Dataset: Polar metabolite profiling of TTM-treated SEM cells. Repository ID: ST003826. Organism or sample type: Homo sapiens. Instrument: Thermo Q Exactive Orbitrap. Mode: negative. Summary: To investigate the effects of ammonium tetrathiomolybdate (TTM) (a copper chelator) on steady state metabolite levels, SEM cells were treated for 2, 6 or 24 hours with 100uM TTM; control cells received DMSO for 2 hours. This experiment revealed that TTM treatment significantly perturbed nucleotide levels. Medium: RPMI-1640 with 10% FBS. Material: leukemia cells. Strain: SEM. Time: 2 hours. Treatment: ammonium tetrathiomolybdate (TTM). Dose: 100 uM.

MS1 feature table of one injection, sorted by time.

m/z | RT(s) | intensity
452.992 | 618 | 4.6e5
534.969 | 618 | 3.3e5
207.024 | 619 | 4.8e5
77.013 | 619 | 2.4e5
415.066 | 619 | 2.1e5
207.022 | 619 | 2.0e5
438.981 | 620 | 5.2e5
215.067 | 620 | 2.8e5
266.998 | 620 | 2.7e5
390.080 | 620 | 2.2e5
257.981 | 621 | 1.6e6
245.971 | 621 | 1.5e6
419.046 | 621 | 1.1e6
312.093 | 621 | 1.0e6
118.998 | 621 | 8.2e5
118.051 | 621 | 7.6e5
163.018 | 621 | 6.4e5
499.056 | 621 | 4.3e5
456.992 | 621 | 4.0e5
501.072 | 621 | 3.6e5
189.021 | 621 | 3.4e5
204.999 | 621 | 3.0e5
244.970 | 621 | 2.3e5
535.073 | 621 | 2.3e5
260.041 | 623 | 1.9e6
228.996 | 623 | 1.4e6
140.011 | 623 | 4.8e5
413.057 | 623 | 4.8e5
322.980 | 623 | 2.2e5
310.988 | 624 | 5.4e5
261.109 | 624 | 3.9e5
388.965 | 624 | 2.6e5
172.025 | 624 | 2.3e5
172.033 | 625 | 1.1e6
480.981 | 625 | 5.3e5
281.030 | 625 | 2.2e5
201.051 | 625 | 2.2e5
97.029 | 626 | 5.6e5
335.025 | 626 | 2.7e5
210.004 | 626 | 2.3e5
103.040 | 626 | 2.2e5
259.022 | 627 | 1.8e6
127.040 | 627 | 5.7e5
227.201 | 627 | 2.2e5
394.099 | 627 | 2.0e5
251.040 | 628 | 2.8e6
233.030 | 628 | 2.0e6
407.083 | 628 | 1.3e6
302.051 | 628 | 1.3e6
333.059 | 628 | 1.1e6
253.056 | 628 | 9.2e5
225.003 | 628 | 7.9e5
373.041 | 628 | 6.0e5
336.093 | 628 | 3.8e5
568.092 | 628 | 3.0e5
215.056 | 628 | 2.7e5
116.983 | 628 | 2.1e5
200.056 | 628 | 2.0e5
263.040 | 630 | 3.1e6
203.019 | 630 | 2.4e6
407.007 | 630 | 9.2e5
248.041 | 630 | 6.1e5
123.008 | 630 | 2.2e5
428.989 | 630 | 2.1e5
385.026 | 631 | 2.0e6
337.041 | 631 | 8.4e5
350.053 | 631 | 3.1e5
248.973 | 631 | 2.5e5
237.999 | 631 | 2.5e5
326.051 | 631 | 2.1e5
198.985 | 632 | 7.1e5
244.046 | 632 | 6.1e5
538.080 | 632 | 3.4e5
420.059 | 632 | 3.3e5
337.058 | 633 | 3.5e6
335.042 | 633 | 3.3e6
277.037 | 633 | 3.3e6
381.048 | 633 | 3.1e6
350.041 | 633 | 3.1e6
249.042 | 633 | 2.4e6
306.052 | 633 | 2.1e6
426.937 | 633 | 2.1e6
259.984 | 633 | 2.0e6
308.068 | 633 | 1.6e6
138.986 | 633 | 1.4e6
572.976 | 633 | 1.1e6
276.987 | 633 | 1.0e6
602.986 | 633 | 9.5e5
295.884 | 633 | 8.2e5
260.992 | 633 | 7.4e5
363.037 | 633 | 7.0e5
435.058 | 633 | 5.2e5
194.038 | 633 | 5.1e5
297.882 | 633 | 4.9e5
176.020 | 633 | 2.1e5
188.056 | 633 | 2.0e5
291.016 | 634 | 2.0e6
376.997 | 634 | 1.3e6
313.019 | 634 | 6.0e5
270.061 | 634 | 5.2e5
428.028 | 634 | 3.6e5
448.073 | 634 | 3.5e5
506.058 | 634 | 2.9e5
411.077 | 634 | 2.7e5
477.032 | 634 | 2.5e5
342.046 | 634 | 2.3e5
430.043 | 634 | 2.2e5
348.025 | 635 | 3.6e6
275.021 | 635 | 2.0e6
178.007 | 635 | 1.3e6
290.020 | 635 | 5.9e5
352.981 | 635 | 4.9e5
274.025 | 635 | 4.3e5
280.977 | 635 | 4.2e5
218.035 | 635 | 2.9e5
386.072 | 635 | 2.7e5
200.997 | 635 | 2.5e5
321.082 | 635 | 2.2e5
396.971 | 637 | 2.0e6
247.026 | 637 | 1.7e6
305.032 | 637 | 1.6e6
219.031 | 637 | 1.3e6
71.014 | 637 | 7.9e5
86.025 | 637 | 7.6e5
189.004 | 637 | 4.9e5
304.035 | 637 | 4.0e5
246.030 | 637 | 3.9e5
415.052 | 637 | 2.9e5
361.021 | 637 | 2.4e5
461.037 | 637 | 2.4e5
105.024 | 638 | 8.1e5
178.992 | 638 | 4.0e5
306.046 | 638 | 3.3e5
237.044 | 638 | 3.2e5
376.088 | 638 | 2.0e5
237.025 | 639 | 1.9e6
445.053 | 639 | 1.1e6
133.021 | 639 | 3.3e5
705.982 | 639 | 3.3e5
347.002 | 639 | 3.2e5
143.071 | 639 | 2.6e5
473.089 | 639 | 2.4e5
331.067 | 639 | 2.2e5
289.032 | 640 | 9.3e5
263.475 | 640 | 6.2e5
168.990 | 640 | 4.4e5
319.030 | 640 | 4.3e5
377.052 | 640 | 4.3e5
493.063 | 640 | 2.7e5
105.025 | 640 | 2.2e5
426.021 | 641 | 3.6e6
421.042 | 641 | 2.0e6
414.051 | 641 | 2.0e6
161.045 | 641 | 1.7e6
378.048 | 641 | 1.2e6
365.053 | 641 | 1.1e6
105.023 | 641 | 9.8e5
444.062 | 641 | 7.3e5
408.059 | 641 | 7.2e5
78.959 | 641 | 6.4e5
158.009 | 641 | 4.0e5
239.077 | 641 | 3.3e5
366.104 | 641 | 2.6e5
230.030 | 641 | 2.0e5
134.045 | 642 | 2.6e6
403.032 | 642 | 1.3e6
350.072 | 642 | 1.3e6
226.035 | 642 | 1.2e6
507.042 | 642 | 1.2e6
219.014 | 642 | 1.2e6
451.052 | 642 | 1.1e6
201.040 | 642 | 1.1e6
391.031 | 642 | 9.1e5
579.064 | 642 | 5.3e5
348.037 | 642 | 4.7e5
278.051 | 642 | 4.6e5
158.925 | 642 | 2.7e5
292.019 | 642 | 2.1e5
565.955 | 642 | 2.1e5
315.035 | 643 | 3.2e6
392.027 | 643 | 2.7e6
206.030 | 643 | 2.3e6
402.036 | 643 | 4.7e5
109.029 | 643 | 2.4e5
366.067 | 643 | 2.1e5
99.009 | 645 | 2.1e6
527.954 | 645 | 8.0e5
427.025 | 645 | 3.7e5
384.039 | 645 | 3.6e5
389.053 | 645 | 2.6e5
195.030 | 645 | 2.2e5
331.030 | 645 | 2.1e5
281.051 | 646 | 3.3e6
146.009 | 646 | 1.9e6
74.025 | 646 | 8.3e5
335.006 | 646 | 6.0e5
432.046 | 646 | 3.1e5
427.984 | 646 | 2.9e5
404.083 | 646 | 2.5e5
509.058 | 646 | 2.4e5
414.067 | 647 | 2.4e6
204.051 | 647 | 2.4e6
149.009 | 647 | 2.0e6
433.042 | 647 | 1.4e6
240.998 | 647 | 1.2e6
497.058 | 647 | 1.1e6
249.042 | 647 | 9.2e5
463.053 | 647 | 7.1e5
209.009 | 647 | 6.7e5
453.051 | 647 | 4.8e5
609.074 | 647 | 4.8e5
369.031 | 647 | 3.0e5
382.992 | 647 | 2.9e5
227.201 | 647 | 2.6e5
295.066 | 648 | 1.6e6
365.016 | 648 | 1.0e6
88.988 | 648 | 7.6e5
526.071 | 648 | 6.0e5
481.063 | 648 | 3.4e5
324.057 | 648 | 2.9e5
118.014 | 649 | 6.5e5
282.019 | 649 | 6.1e5
452.048 | 650 | 2.5e6
426.981 | 650 | 1.5e6
409.043 | 650 | 1.4e6
377.017 | 650 | 1.3e6
735.993 | 650 | 6.1e5
219.039 | 650 | 5.8e5
207.004 | 650 | 5.6e5
262.028 | 650 | 4.8e5
116.035 | 650 | 3.8e5
308.051 | 650 | 2.6e5
297.882 | 650 | 2.4e5
744.084 | 650 | 2.3e5
180.030 | 650 | 2.3e5
378.036 | 652 | 2.7e6
527.068 | 652 | 2.1e6
240.014 | 652 | 1.1e6
453.032 | 652 | 9.7e5
272.041 | 652 | 8.8e5
438.981 | 652 | 7.1e5
537.052 | 652 | 6.8e5
457.994 | 652 | 6.5e5
399.041 | 652 | 6.3e5
135.039 | 652 | 4.5e5
440.997 | 652 | 3.7e5
460.899 | 652 | 3.7e5
120.038 | 652 | 3.5e5
408.046 | 652 | 3.4e5
327.035 | 652 | 3.0e5
364.020 | 652 | 2.5e5
135.034 | 653 | 2.3e6
101.061 | 653 | 5.2e5
129.055 | 653 | 4.5e5
346.056 | 653 | 3.9e5
296.070 | 653 | 3.1e5
96.009 | 653 | 2.7e5
107.999 | 653 | 2.6e5
511.074 | 653 | 2.5e5
307.047 | 654 | 2.3e6
173.009 | 654 | 2.0e6
423.052 | 654 | 1.8e6
111.008 | 654 | 1.2e6
402.994 | 654 | 1.1e6
184.025 | 654 | 1.1e6
452.992 | 654 | 4.7e5
439.052 | 654 | 3.7e5
259.984 | 654 | 3.7e5
138.986 | 654 | 2.2e5
88.988 | 655 | 1.6e6
229.976 | 655 | 2.3e5
456.992 | 656 | 3.4e6
406.031 | 656 | 1.3e6
310.988 | 656 | 5.1e5
105.757 | 656 | 4.4e5
469.046 | 656 | 3.1e5
208.046 | 656 | 2.6e5
279.052 | 657 | 2.3e6
350.041 | 657 | 2.1e6
435.058 | 657 | 1.9e6
381.048 | 657 | 1.4e6
228.996 | 657 | 1.2e6
352.040 | 657 | 1.1e6
426.031 | 657 | 9.6e5
479.047 | 657 | 8.9e5
495.043 | 657 | 7.4e5
534.968 | 657 | 6.8e5
434.061 | 657 | 5.9e5
134.988 | 657 | 4.4e5
598.101 | 657 | 4.2e5
602.986 | 657 | 4.0e5
362.072 | 657 | 3.5e5
295.885 | 657 | 3.4e5
278.057 | 657 | 3.3e5
266.059 | 657 | 3.1e5
438.040 | 657 | 2.9e5
152.035 | 657 | 2.7e5
477.033 | 657 | 2.6e5
346.078 | 657 | 2.2e5
437.018 | 659 | 3.2e6
135.023 | 659 | 1.1e6
135.021 | 659 | 6.3e5
266.051 | 659 | 4.7e5
243.062 | 659 | 2.9e5
97.029 | 659 | 2.6e5
155.035 | 659 | 2.6e5
146.024 | 659 | 2.4e5
171.066 | 659 | 2.2e5
134.047 | 660 | 4.9e5
200.997 | 660 | 2.1e5
135.025 | 661 | 2.2e6
276.044 | 661 | 5.4e5
105.015 | 661 | 2.9e5
362.016 | 661 | 2.9e5
319.043 | 661 | 2.7e5
108.004 | 661 | 2.4e5
114.019 | 661 | 2.3e5
148.025 | 661 | 2.1e5
110.991 | 661 | 2.0e5
392.027 | 662 | 1.4e6
229.035 | 662 | 1.1e6
458.999 | 662 | 6.0e5
491.048 | 662 | 4.4e5
135.040 | 662 | 3.5e5
494.046 | 662 | 2.6e5
228.014 | 662 | 2.3e5
145.050 | 662 | 2.1e5
437.037 | 663 | 1.5e6
275.051 | 663 | 8.2e5
458.902 | 663 | 5.5e5
231.062 | 663 | 3.3e5
429.052 | 663 | 3.3e5
379.088 | 663 | 3.0e5
239.019 | 663 | 2.9e5
394.031 | 663 | 2.7e5
305.061 | 663 | 2.4e5
124.040 | 663 | 2.2e5
322.077 | 663 | 2.1e5
267.035 | 664 | 2.8e6
242.030 | 664 | 2.5e6
332.062 | 664 | 1.1e6
132.030 | 664 | 6.8e5
156.030 | 664 | 3.7e5
256.046 | 664 | 3.6e5
157.050 | 664 | 3.2e5
139.040 | 664 | 3.1e5
525.052 | 664 | 2.9e5
244.970 | 664 | 2.1e5
262.056 | 665 | 3.1e6
260.041 | 665 | 9.6e5
175.036 | 665 | 3.5e5
193.007 | 665 | 2.3e5
271.009 | 665 | 2.1e5
118.998 | 667 | 2.2e6
351.056 | 667 | 7.5e5
277.019 | 667 | 6.0e5
203.067 | 667 | 3.7e5
297.025 | 667 | 3.1e5
437.093 | 667 | 2.9e5
163.113 | 667 | 2.9e5
392.082 | 667 | 2.4e5
254.030 | 667 | 2.2e5
419.082 | 667 | 2.2e5
179.019 | 668 | 1.6e6
270.025 | 668 | 1.1e6
222.033 | 668 | 4.5e5
189.004 | 668 | 4.3e5
243.033 | 668 | 2.8e5
178.007 | 668 | 2.7e5
453.088 | 668 | 2.6e5
395.027 | 669 | 1.1e6
261.948 | 669 | 1.0e6
483.043 | 669 | 8.3e5
218.030 | 669 | 6.0e5
436.040 | 669 | 4.3e5
361.058 | 669 | 3.1e5
423.060 | 669 | 3.0e5
551.068 | 669 | 3.0e5
231.051 | 669 | 2.7e5
322.049 | 669 | 2.5e5
482.045 | 669 | 2.1e5
363.056 | 670 | 2.4e6
465.032 | 670 | 1.4e6
423.077 | 670 | 1.4e6
329.051 | 670 | 1.2e6
177.040 | 670 | 8.7e5
299.040 | 670 | 8.7e5
303.083 | 670 | 8.3e5
467.048 | 670 | 7.3e5
241.011 | 670 | 5.7e5
267.014 | 670 | 4.4e5
521.058 | 670 | 3.5e5
344.062 | 670 | 3.3e5
464.036 | 670 | 3.3e5
407.094 | 670 | 3.0e5
189.040 | 670 | 2.6e5
264.043 | 670 | 2.5e5
123.009 | 670 | 2.3e5
341.051 | 670 | 2.2e5
393.047 | 670 | 2.2e5
